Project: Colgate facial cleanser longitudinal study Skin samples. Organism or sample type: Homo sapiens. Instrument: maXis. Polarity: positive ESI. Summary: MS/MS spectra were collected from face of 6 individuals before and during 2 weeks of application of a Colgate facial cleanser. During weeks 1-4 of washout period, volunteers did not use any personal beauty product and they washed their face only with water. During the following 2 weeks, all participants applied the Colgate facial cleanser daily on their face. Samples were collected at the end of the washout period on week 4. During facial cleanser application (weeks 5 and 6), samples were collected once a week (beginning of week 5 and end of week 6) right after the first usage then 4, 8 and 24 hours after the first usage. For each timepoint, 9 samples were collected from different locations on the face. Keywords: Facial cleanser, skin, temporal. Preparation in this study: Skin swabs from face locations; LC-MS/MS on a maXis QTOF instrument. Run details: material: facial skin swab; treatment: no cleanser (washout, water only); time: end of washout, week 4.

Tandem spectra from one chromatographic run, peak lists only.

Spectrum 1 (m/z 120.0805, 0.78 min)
84.958 = 89
120.079 = 999

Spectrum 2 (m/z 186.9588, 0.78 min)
111.067 = 321
118.070 = 642
123.078 = 362
146.060 = 999
163.114 = 466
181.953 = 336
185.009 = 280

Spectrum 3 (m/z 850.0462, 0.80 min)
236.964 = 47
246.920 = 52
248.913 = 72
250.917 = 65
319.932 = 47
323.966 = 61
436.938 = 57
563.973 = 52
675.966 = 102
695.039 = 46
695.981 = 46
808.005 = 999
808.998 = 122
850.050 = 278

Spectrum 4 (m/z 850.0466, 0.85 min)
245.946 = 67
250.912 = 94
260.987 = 59
299.931 = 85
320.925 = 55
436.941 = 44
451.949 = 44
523.960 = 71
543.955 = 47
563.967 = 100
676.000 = 130
807.997 = 999
809.004 = 174
850.045 = 241

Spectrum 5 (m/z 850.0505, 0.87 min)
227.925 = 51
295.849 = 50
303.084 = 59
317.940 = 70
319.933 = 125
320.929 = 63
543.947 = 87
545.956 = 62
563.985 = 51
655.992 = 56
675.971 = 138
808.000 = 999
809.007 = 163
850.044 = 383

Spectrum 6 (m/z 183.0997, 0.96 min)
95.047 = 122
97.964 = 155
131.956 = 86
131.975 = 75
138.069 = 79
141.956 = 320
159.968 = 556
160.971 = 195
164.152 = 63
165.094 = 136
167.073 = 75
167.099 = 64
177.975 = 103
183.098 = 999

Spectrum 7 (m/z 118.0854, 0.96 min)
117.945 = 138
118.089 = 999
118.127 = 205

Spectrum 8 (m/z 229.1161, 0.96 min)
117.080 = 385
127.042 = 470
132.098 = 457
167.109 = 320
183.101 = 999
184.138 = 353
229.112 = 888

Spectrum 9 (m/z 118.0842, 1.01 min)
99.940 = 40
113.268 = 45
114.056 = 45
118.086 = 999

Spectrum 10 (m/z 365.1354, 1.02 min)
149.021 = 137
168.075 = 81
188.067 = 140
233.066 = 145
267.070 = 194
301.134 = 121
313.091 = 92
324.151 = 102
328.122 = 92
342.167 = 81
350.140 = 151
359.236 = 89
363.170 = 97
365.141 = 999

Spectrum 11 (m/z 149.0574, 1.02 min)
122.017 = 98
130.004 = 146
132.006 = 159
149.059 = 999

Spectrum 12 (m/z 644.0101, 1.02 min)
175.005 = 220
181.999 = 173
188.070 = 147
331.141 = 136
332.967 = 180
349.071 = 268
353.098 = 132
359.125 = 125
359.924 = 279
385.178 = 220
417.189 = 132
438.734 = 169
499.143 = 176
644.005 = 999

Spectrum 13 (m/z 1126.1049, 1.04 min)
118.062 = 33
160.095 = 27
188.070 = 489
189.078 = 50
203.056 = 43
205.095 = 999
206.100 = 164
207.106 = 28
249.056 = 29
262.151 = 29
283.095 = 30
922.001 = 235
923.015 = 47
924.028 = 35

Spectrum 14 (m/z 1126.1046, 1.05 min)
188.071 = 410
189.075 = 47
205.097 = 999
206.097 = 125
207.101 = 33
220.061 = 26
318.930 = 22
404.891 = 21
741.178 = 21
820.867 = 31
922.003 = 289
923.019 = 68
924.049 = 20
944.009 = 33

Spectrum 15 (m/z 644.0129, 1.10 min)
293.168 = 105
298.953 = 190
312.187 = 158
323.070 = 167
330.084 = 85
337.083 = 226
401.194 = 170
405.005 = 105
517.171 = 120
550.210 = 94
608.029 = 114
621.057 = 144
624.028 = 105
644.005 = 999

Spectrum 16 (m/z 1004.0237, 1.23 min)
249.060 = 109
332.957 = 197
403.929 = 99
469.179 = 109
513.041 = 99
529.960 = 109
540.856 = 101
546.181 = 107
580.068 = 97
684.950 = 109
743.186 = 105
943.988 = 999
945.002 = 237
945.716 = 97

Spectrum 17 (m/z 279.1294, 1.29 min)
117.058 = 683
136.067 = 999
149.022 = 245
224.851 = 911
237.081 = 964
253.014 = 841
277.148 = 859

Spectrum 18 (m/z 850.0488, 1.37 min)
236.967 = 65
248.921 = 69
270.042 = 48
431.943 = 47
461.985 = 54
471.957 = 48
476.939 = 45
563.961 = 69
655.986 = 110
675.986 = 194
808.002 = 999
809.020 = 170
810.006 = 54
850.037 = 381

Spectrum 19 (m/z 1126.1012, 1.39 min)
188.070 = 359
189.073 = 45
205.097 = 999
206.098 = 108
677.978 = 29
789.990 = 21
922.012 = 248
923.019 = 42

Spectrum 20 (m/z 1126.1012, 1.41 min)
188.069 = 396
189.071 = 56
205.096 = 999
206.099 = 121
677.979 = 31
790.012 = 34
922.006 = 320
923.012 = 45

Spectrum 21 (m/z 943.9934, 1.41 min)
223.094 = 79
249.062 = 55
250.077 = 91
251.129 = 97
273.090 = 77
313.206 = 111
365.243 = 53
416.069 = 51
428.993 = 71
442.031 = 69
509.091 = 67
923.017 = 47
941.932 = 52
944.007 = 999

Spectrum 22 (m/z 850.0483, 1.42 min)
221.958 = 83
312.053 = 86
315.949 = 64
328.979 = 67
359.970 = 105
375.223 = 79
451.975 = 76
543.976 = 185
655.997 = 65
675.972 = 84
788.003 = 64
808.023 = 999
809.009 = 175
809.083 = 124

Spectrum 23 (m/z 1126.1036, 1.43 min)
159.092 = 24
188.072 = 531
189.075 = 112
205.099 = 999
206.102 = 115
207.110 = 27
565.964 = 27
677.971 = 29
922.014 = 352
923.017 = 50

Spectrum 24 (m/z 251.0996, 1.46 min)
119.085 = 99
177.087 = 28
178.922 = 36
187.147 = 105
190.086 = 129
225.084 = 160
233.114 = 182
233.154 = 113
244.085 = 81
247.960 = 133
251.096 = 999

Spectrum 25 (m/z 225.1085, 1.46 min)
97.971 = 115
99.047 = 122
109.102 = 227
169.215 = 80
180.092 = 126
182.974 = 140
189.125 = 290
225.111 = 999

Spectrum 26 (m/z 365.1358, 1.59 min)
111.119 = 84
157.112 = 114
221.075 = 105
240.237 = 105
303.083 = 78
304.159 = 131
305.003 = 80
319.158 = 83
319.203 = 105
320.155 = 103
339.196 = 78
342.176 = 81
348.010 = 75
365.140 = 999

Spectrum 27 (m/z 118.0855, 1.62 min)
118.087 = 999
118.124 = 203
118.172 = 45

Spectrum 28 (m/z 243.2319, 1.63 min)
146.845 = 96
167.134 = 114
171.145 = 179
183.093 = 193
185.036 = 196
187.160 = 217
190.130 = 231
198.145 = 262
203.069 = 224
209.151 = 107
224.206 = 186
225.115 = 52
237.033 = 238
243.233 = 999

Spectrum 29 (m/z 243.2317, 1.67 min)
100.073 = 267
123.078 = 999
181.899 = 253
182.088 = 648
185.083 = 915
236.870 = 253
237.077 = 464

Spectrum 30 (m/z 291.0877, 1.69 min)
100.990 = 285
105.034 = 214
123.044 = 260
132.107 = 327
139.038 = 999
159.073 = 332
161.055 = 218
194.992 = 277
203.070 = 218
213.123 = 327
247.112 = 210
257.051 = 231
272.121 = 248
289.086 = 327

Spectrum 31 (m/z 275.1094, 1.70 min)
153.129 = 101
156.942 = 86
162.038 = 95
201.908 = 122
256.133 = 90
260.022 = 107
273.132 = 61
275.110 = 999

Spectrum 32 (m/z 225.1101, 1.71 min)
83.081 = 125
96.092 = 140
121.099 = 97
141.959 = 75
174.985 = 101
183.097 = 152
191.182 = 97
197.078 = 109
207.103 = 123
207.134 = 103
219.049 = 92
225.111 = 999

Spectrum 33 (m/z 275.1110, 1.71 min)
138.893 = 27
160.119 = 92
162.046 = 106
163.119 = 80
173.150 = 136
211.202 = 62
213.158 = 24
217.098 = 94
253.009 = 88
257.247 = 76
260.090 = 50
273.165 = 71
275.107 = 999

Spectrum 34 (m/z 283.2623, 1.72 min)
84.079 = 592
138.097 = 581
166.087 = 999
171.113 = 561
187.175 = 653
188.117 = 367
214.055 = 846
223.058 = 612
224.093 = 561
231.029 = 612
243.231 = 999
265.254 = 408
266.141 = 418
275.255 = 449

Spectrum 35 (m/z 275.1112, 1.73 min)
90.056 = 88
113.056 = 63
159.090 = 60
177.129 = 82
183.092 = 67
216.129 = 167
230.089 = 78
231.086 = 81
241.143 = 58
253.012 = 78
257.133 = 78
257.257 = 84
258.262 = 66
275.107 = 999

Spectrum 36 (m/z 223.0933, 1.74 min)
104.069 = 43
159.117 = 34
159.960 = 89
178.057 = 138
182.988 = 150
183.172 = 36
194.054 = 106
201.978 = 123
205.188 = 157
216.933 = 133
221.060 = 104
223.096 = 999

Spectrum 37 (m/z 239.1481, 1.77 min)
89.057 = 481
95.088 = 412
97.062 = 261
114.100 = 229
120.080 = 266
151.094 = 234
177.113 = 353
205.194 = 220
239.145 = 999

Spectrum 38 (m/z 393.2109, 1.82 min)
167.031 = 235
186.052 = 171
193.068 = 163
205.092 = 153
213.124 = 138
233.072 = 140
243.103 = 222
267.168 = 168
277.092 = 155
308.198 = 138
327.161 = 178
329.178 = 201
347.184 = 166
393.210 = 999

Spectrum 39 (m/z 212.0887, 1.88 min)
85.102 = 151
99.041 = 67
105.039 = 167
113.893 = 53
119.047 = 53
142.028 = 240
149.062 = 279
212.086 = 999

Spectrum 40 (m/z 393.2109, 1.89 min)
91.053 = 118
107.080 = 78
235.102 = 105
249.140 = 90
280.151 = 80
293.206 = 86
310.275 = 111
319.078 = 100
327.153 = 83
353.005 = 78
355.956 = 86
371.201 = 123
373.244 = 86
393.213 = 999

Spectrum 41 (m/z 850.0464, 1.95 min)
299.938 = 55
319.933 = 92
359.937 = 74
431.948 = 63
434.970 = 57
452.928 = 66
481.957 = 58
543.954 = 97
563.963 = 63
675.990 = 166
808.007 = 999
809.005 = 101
809.997 = 54
850.040 = 384

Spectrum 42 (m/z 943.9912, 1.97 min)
249.925 = 63
257.037 = 79
323.184 = 125
427.086 = 88
483.163 = 82
489.181 = 73
495.061 = 71
511.215 = 54
553.095 = 84
637.043 = 55
651.194 = 71
666.062 = 57
737.166 = 52
944.002 = 999

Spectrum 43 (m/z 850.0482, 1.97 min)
227.924 = 70
229.924 = 65
245.938 = 81
319.945 = 54
320.914 = 70
451.961 = 67
563.967 = 79
583.971 = 50
635.970 = 63
675.982 = 166
808.003 = 999
808.994 = 170
810.003 = 68
850.043 = 293

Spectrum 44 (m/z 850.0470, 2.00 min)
236.957 = 57
248.925 = 83
274.168 = 54
337.945 = 64
432.954 = 54
436.934 = 54
543.960 = 96
563.966 = 106
583.973 = 81
655.965 = 61
675.975 = 108
807.997 = 999
808.993 = 100
850.046 = 410

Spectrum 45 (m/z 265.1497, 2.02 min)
120.081 = 558
135.077 = 251
166.084 = 402
175.066 = 191
176.962 = 81
207.095 = 265
219.063 = 166
221.946 = 127
223.095 = 180
225.107 = 208
230.126 = 169
240.004 = 191
243.057 = 141
265.152 = 999

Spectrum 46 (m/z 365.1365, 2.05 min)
90.054 = 318
167.072 = 239
168.067 = 318
183.057 = 258
189.075 = 447
238.123 = 358
258.028 = 343
265.050 = 204
300.114 = 194
318.167 = 204
345.139 = 388
347.114 = 303
363.159 = 999
363.253 = 328

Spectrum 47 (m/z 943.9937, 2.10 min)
244.096 = 82
290.096 = 57
303.156 = 60
309.092 = 77
313.139 = 90
319.916 = 84
329.163 = 61
426.154 = 65
453.095 = 90
466.260 = 102
497.978 = 90
669.200 = 57
699.914 = 71
943.992 = 999

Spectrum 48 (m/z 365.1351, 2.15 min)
75.057 = 135
106.053 = 145
166.096 = 160
167.069 = 472
182.056 = 151
191.077 = 121
219.153 = 114
319.162 = 145
321.155 = 124
342.071 = 96
347.177 = 130
348.076 = 98
363.167 = 653
365.140 = 999

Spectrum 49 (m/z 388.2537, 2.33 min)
89.054 = 110
95.083 = 103
126.059 = 150
133.086 = 392
144.104 = 137
145.070 = 101
161.094 = 159
191.139 = 155
207.145 = 112
241.077 = 114
279.094 = 114
327.135 = 116
371.228 = 999
388.258 = 739

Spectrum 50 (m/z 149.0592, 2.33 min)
86.340 = 55
88.982 = 185
149.061 = 999

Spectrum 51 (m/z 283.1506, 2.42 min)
81.075 = 72
85.105 = 149
111.043 = 62
111.078 = 72
136.124 = 58
153.161 = 66
217.195 = 58
237.216 = 68
243.226 = 105
249.145 = 60
265.131 = 97
266.146 = 86
281.131 = 69
283.149 = 999

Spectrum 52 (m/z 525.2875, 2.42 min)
118.075 = 43
165.068 = 44
233.063 = 50
234.080 = 61
255.109 = 41
281.153 = 45
283.143 = 50
284.145 = 64
317.140 = 52
322.160 = 46
337.103 = 117
338.103 = 40
409.184 = 43
525.291 = 999

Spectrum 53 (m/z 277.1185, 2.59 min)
99.035 = 70
120.079 = 261
123.094 = 78
166.087 = 546
187.032 = 70
217.141 = 70
221.025 = 56
225.066 = 94
225.157 = 108
231.115 = 219
237.085 = 79
241.150 = 62
259.110 = 59
277.120 = 999

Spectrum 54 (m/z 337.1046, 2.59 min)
139.051 = 46
186.116 = 58
194.126 = 46
215.124 = 78
218.131 = 41
237.020 = 47
241.079 = 47
264.111 = 59
293.099 = 39
297.156 = 48
311.188 = 45
317.149 = 37
335.227 = 142
337.104 = 999

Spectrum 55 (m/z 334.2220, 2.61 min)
143.109 = 35
149.057 = 40
167.067 = 66
173.126 = 36
183.120 = 36
201.121 = 65
201.175 = 42
215.128 = 414
216.133 = 133
247.073 = 35
261.110 = 40
282.122 = 37
314.212 = 43
334.223 = 999

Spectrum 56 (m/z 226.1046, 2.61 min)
95.088 = 126
99.075 = 126
123.121 = 236
149.093 = 100
153.093 = 126
173.136 = 185
179.142 = 170
189.976 = 136
191.143 = 151
207.091 = 136
207.138 = 347
207.213 = 126
209.189 = 110
226.108 = 999

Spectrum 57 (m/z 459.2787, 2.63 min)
89.062 = 80
133.086 = 329
175.091 = 79
177.112 = 515
203.122 = 75
221.084 = 73
221.139 = 140
275.140 = 74
283.171 = 155
320.100 = 77
380.672 = 92
423.244 = 76
443.219 = 110
459.282 = 999

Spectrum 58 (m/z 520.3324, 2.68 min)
103.041 = 106
133.086 = 240
177.110 = 140
185.118 = 120
193.047 = 117
265.159 = 153
267.158 = 133
337.101 = 213
459.275 = 276
501.215 = 123
503.308 = 835
504.312 = 437
518.241 = 110
520.336 = 999

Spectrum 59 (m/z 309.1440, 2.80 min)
139.050 = 103
151.093 = 72
165.071 = 62
185.093 = 85
211.070 = 68
233.158 = 99
237.084 = 63
265.159 = 97
289.142 = 63
291.129 = 71
293.100 = 65
307.147 = 142
307.214 = 85
309.145 = 999

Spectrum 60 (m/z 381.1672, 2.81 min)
127.048 = 850
133.084 = 701
176.015 = 838
181.107 = 666
233.124 = 677
243.178 = 747
250.146 = 792
293.042 = 666
312.153 = 712
313.139 = 701
331.208 = 792
345.143 = 953
362.166 = 735
363.151 = 999
